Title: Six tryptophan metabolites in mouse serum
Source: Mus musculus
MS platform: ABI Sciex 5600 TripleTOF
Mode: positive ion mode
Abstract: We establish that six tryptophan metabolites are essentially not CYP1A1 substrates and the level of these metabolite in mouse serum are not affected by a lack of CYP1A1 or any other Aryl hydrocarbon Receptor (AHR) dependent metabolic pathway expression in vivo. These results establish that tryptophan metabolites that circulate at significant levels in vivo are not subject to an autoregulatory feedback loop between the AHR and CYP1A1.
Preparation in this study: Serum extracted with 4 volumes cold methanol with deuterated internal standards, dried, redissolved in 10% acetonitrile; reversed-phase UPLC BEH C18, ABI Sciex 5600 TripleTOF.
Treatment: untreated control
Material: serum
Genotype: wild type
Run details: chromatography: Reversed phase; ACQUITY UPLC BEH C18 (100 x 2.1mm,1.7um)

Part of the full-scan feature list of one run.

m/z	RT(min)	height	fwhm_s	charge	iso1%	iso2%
145.954	6.18	1.0e2	14	-	-	-
90.507	6.18	7.0e1	19	-	-	-
433.116	6.22	1.4e3	7	-	-	-
185.117	6.30	2.0e2	17	-	-	-
56.964	6.30	1.2e2	88	-	-	-
140.068	6.34	6.6e2	131	-	-	-
469.076	6.34	6.1e2	7	-	-	-
194.117	6.34	4.1e2	14	-	-	-
125.060	6.34	2.9e2	12	-	-	-
610.362	6.34	2.7e2	26	-	-	-
186.113	6.34	2.5e2	10	-	-	-
302.167	6.34	2.5e2	21	-	-	-
141.091	6.34	1.7e2	17	-	-	-
115.076	6.34	1.3e2	29	-	-	-
385.220	6.34	1.3e2	36	-	-	-
148.933	6.34	9.5e1	21	-	-	-
84.994	6.34	7.4e1	19	-	-	-
223.096	6.38	1.0e3	10	-	-	-
183.101	6.38	4.4e2	10	-	-	-
287.147	6.38	2.9e2	12	-	-	-
258.139	6.38	2.8e2	24	-	-	-
541.397	6.38	2.0e2	29	-	-	-
358.198	6.38	1.9e2	21	-	-	-
165.092	6.38	1.8e2	19	-	-	-
249.187	6.38	1.7e2	26	-	-	-
303.885	6.38	1.6e2	17	-	-	-
442.339	6.38	1.6e2	24	-	-	-
155.107	6.38	1.5e2	12	-	-	-
393.299	6.38	1.5e2	38	-	-	-
570.393	6.38	1.3e2	29	-	-	-
396.263	6.38	1.2e2	40	-	-	-
161.013	6.38	7.1e1	17	-	-	-
89.506	6.38	6.7e1	12	-	-	-
208.097	6.42	1.4e3	10	-	-	-
255.057	6.42	4.7e2	7	-	-	-
125.096	6.42	2.8e2	10	-	-	-
239.127	6.42	2.1e2	12	-	-	-
143.108	6.42	1.8e2	17	-	-	-
315.142	6.42	8.2e1	26	-	-	-
373.186	6.42	8.0e1	24	-	-	-
355.070	6.42	7.9e1	14	-	-	-
125.966	6.42	7.8e1	24	-	-	-
453.308	6.46	3.4e2	40	-	-	-
313.143	6.46	2.2e2	40	-	-	-
454.301	6.46	1.9e2	45	-	-	-
374.224	6.46	1.3e2	14	-	-	-
390.257	6.46	1.0e2	17	-	-	-
213.076	6.46	9.9e1	26	-	-	-
158.154	6.46	9.0e1	24	-	-	-
316.213	6.50	1.1e3	12	-	-	-
360.214	6.50	9.0e2	10	-	-	-
520.335	6.50	6.8e2	7	-	-	-
130.065	6.50	6.2e2	14	-	-	-
188.071	6.50	5.4e2	17	-	-	-
327.079	6.50	3.0e2	10	-	-	-
179.106	6.50	2.6e2	10	-	-	-
721.428	6.50	1.9e2	31	-	-	-
161.096	6.50	1.0e2	14	-	-	-
255.121	6.54	1.7e3	10	-	-	-
197.118	6.54	1.5e3	7	-	-	-
377.216	6.54	3.9e2	12	-	-	-
226.144	6.54	3.8e2	10	-	-	-
459.259	6.54	3.1e2	43	-	-	-
303.180	6.54	2.5e2	21	-	-	-
613.160	6.54	2.5e2	17	-	-	-
236.166	6.54	2.5e2	10	-	-	-
153.053	6.54	1.4e2	48	-	-	-
563.380	6.54	1.3e2	29	-	-	-
336.130	6.54	1.2e2	33	-	-	-
650.868	6.54	1.2e2	14	-	-	-
231.160	6.54	1.1e2	12	-	-	-
275.890	6.54	1.1e2	50	-	-	-
140.963	6.54	1.1e2	17	-	-	-
216.130	6.54	1.1e2	29	-	-	-
595.337	6.54	1.1e2	21	-	-	-
341.097	6.54	1.0e2	21	-	-	-
533.331	6.57	4.4e2	19	-	-	-
561.325	6.57	3.5e2	14	-	-	-
67.021	6.57	3.1e2	287	-	-	-
252.160	6.57	2.8e2	21	-	-	-
285.280	6.57	2.6e2	12	-	-	-
279.094	6.57	2.6e2	33	-	-	-
313.907	6.57	2.4e2	76	-	-	-
225.070	6.57	2.3e2	14	-	-	-
167.106	6.57	2.1e2	24	-	-	-
261.132	6.57	2.0e2	14	-	-	-
512.340	6.57	1.9e2	17	-	-	-
330.200	6.57	1.7e2	21	-	-	-
99.969	6.57	1.5e2	24	-	-	-
154.967	6.57	1.4e2	83	-	-	-
155.068	6.57	1.2e2	29	-	-	-
145.954	6.57	1.2e2	17	-	-	-
108.961	6.57	1.0e2	21	-	-	-
109.101	6.57	9.6e1	29	-	-	-
56.050	6.57	6.9e1	14	-	-	-
388.210	6.61	7.7e2	19	-	-	-
331.141	6.61	2.5e2	17	-	-	-
139.075	6.61	2.0e2	10	-	-	-
371.133	6.61	1.9e2	26	-	-	-
332.214	6.61	1.1e2	21	-	-	-
259.098	6.65	5.2e2	7	-	-	-
304.213	6.65	4.1e2	12	-	-	-
227.128	6.65	7.9e1	17	-	-	-
239.091	6.69	4.4e2	14	-	-	-
547.350	6.69	1.3e2	19	-	-	-
265.105	6.73	1.2e2	45	-	-	-
199.094	6.77	1.9e3	10	1	9	-
314.068	6.77	1.4e3	7	-	-	-
445.279	6.77	4.8e2	14	1	24	-
372.105	6.77	2.8e2	33	-	-	-
531.804	6.77	2.7e2	21	-	-	-
171.993	6.77	1.9e2	40	-	-	-
245.100	6.77	1.9e2	24	-	-	-
149.023	6.77	1.8e2	31	-	-	-
605.387	6.77	1.6e2	21	-	-	-
108.080	6.77	1.5e2	71	-	-	-
85.941	6.77	1.3e2	14	-	-	-
59.049	6.77	1.2e2	93	-	-	-
82.013	6.77	1.0e2	48	-	-	-
171.100	6.77	8.8e1	24	-	-	-
335.023	6.81	7.0e2	10	-	-	-
547.342	6.81	4.0e2	19	-	-	-
369.197	6.81	3.0e2	26	-	-	-
378.989	6.81	2.7e2	10	-	-	-
415.233	6.81	2.2e2	43	-	-	-
251.187	6.81	2.1e2	105	-	-	-
142.963	6.81	1.8e2	81	-	-	-
345.193	6.81	1.7e2	12	-	-	-
272.156	6.81	1.6e2	59	-	-	-
338.220	6.81	1.1e2	21	-	-	-
110.960	6.81	9.8e1	38	-	-	-
153.091	6.85	3.1e2	19	-	-	-
832.500	6.85	1.4e2	26	-	-	-
112.956	6.89	1.1e3	242	-	-	-
257.137	6.89	1.0e3	21	-	-	-
181.086	6.89	2.4e2	17	-	-	-
163.076	6.89	1.8e2	31	-	-	-
214.114	6.89	1.7e2	21	-	-	-
203.052	6.89	1.6e2	31	-	-	-
355.072	6.89	1.5e2	26	-	-	-
393.210	6.89	1.5e2	21	-	-	-
183.063	6.89	1.4e2	93	-	-	-
223.990	6.89	6.6e1	31	-	-	-
155.107	6.93	1.1e3	10	-	-	-
223.094	6.93	1.0e3	10	-	-	-
109.101	6.93	8.0e2	10	-	-	-
337.038	6.93	4.6e2	19	-	-	-
329.158	6.93	4.2e2	21	-	-	-
227.128	6.93	4.1e2	10	-	-	-
371.206	6.93	3.7e2	12	-	-	-
126.965	6.93	3.4e2	24	-	-	-
281.137	6.93	3.4e2	10	-	-	-
761.939	6.93	2.9e2	19	-	-	-
145.930	6.93	2.9e2	21	-	-	-
173.079	6.93	2.6e2	19	-	-	-
283.118	6.93	2.5e2	33	-	-	-
421.243	6.93	2.5e2	10	-	-	-
327.144	6.93	2.4e2	26	-	-	-
374.224	6.93	2.3e2	14	-	-	-
445.243	6.93	2.3e2	24	-	-	-
542.403	6.93	2.2e2	12	-	-	-
241.143	6.93	2.1e2	21	-	-	-
130.160	6.93	2.0e2	21	-	-	-
503.320	6.93	2.0e2	24	-	-	-
313.130	6.93	2.0e2	21	-	-	-
155.070	6.93	2.0e2	7	-	-	-
81.937	6.93	2.0e2	59	-	-	-
193.083	6.93	1.9e2	10	-	-	-
123.080	6.93	1.8e2	12	-	-	-
381.006	6.93	1.5e2	10	-	-	-
139.964	6.93	1.5e2	38	-	-	-
293.857	6.93	1.4e2	12	-	-	-
100.957	6.93	1.3e2	33	-	-	-
153.053	6.93	1.3e2	14	-	-	-
108.961	6.93	1.2e2	19	-	-	-
359.206	6.97	5.7e2	283	-	-	-
209.079	6.97	4.4e2	12	-	-	-
413.267	6.97	4.1e2	45	1	32	-
337.224	6.97	3.2e2	76	-	-	-
426.308	6.97	3.2e2	26	-	-	-
587.342	6.97	3.1e2	19	2	50	-
115.963	6.97	2.3e2	36	-	-	-
207.101	6.97	2.2e2	24	-	-	-
511.348	6.97	2.2e2	29	-	-	-
151.076	6.97	2.0e2	24	-	-	-
275.168	6.97	1.9e2	14	-	-	-
657.883	6.97	1.9e2	19	-	-	-
184.986	6.97	1.9e2	45	-	-	-
297.133	6.97	1.7e2	12	-	-	-
307.586	6.97	1.5e2	21	-	-	-
98.984	6.97	1.0e2	12	-	-	-
73.944	6.97	9.2e1	31	-	-	-
69.993	6.97	8.6e1	24	-	-	-
347.206	7.05	2.8e2	19	-	-	-
390.256	7.05	9.0e1	12	-	-	-
241.886	7.09	1.9e2	78	-	-	-
114.971	7.09	1.8e2	93	-	-	-
643.374	7.09	1.5e2	19	-	-	-
299.108	7.09	1.2e2	10	-	-	-
210.933	7.09	1.2e2	21	-	-	-
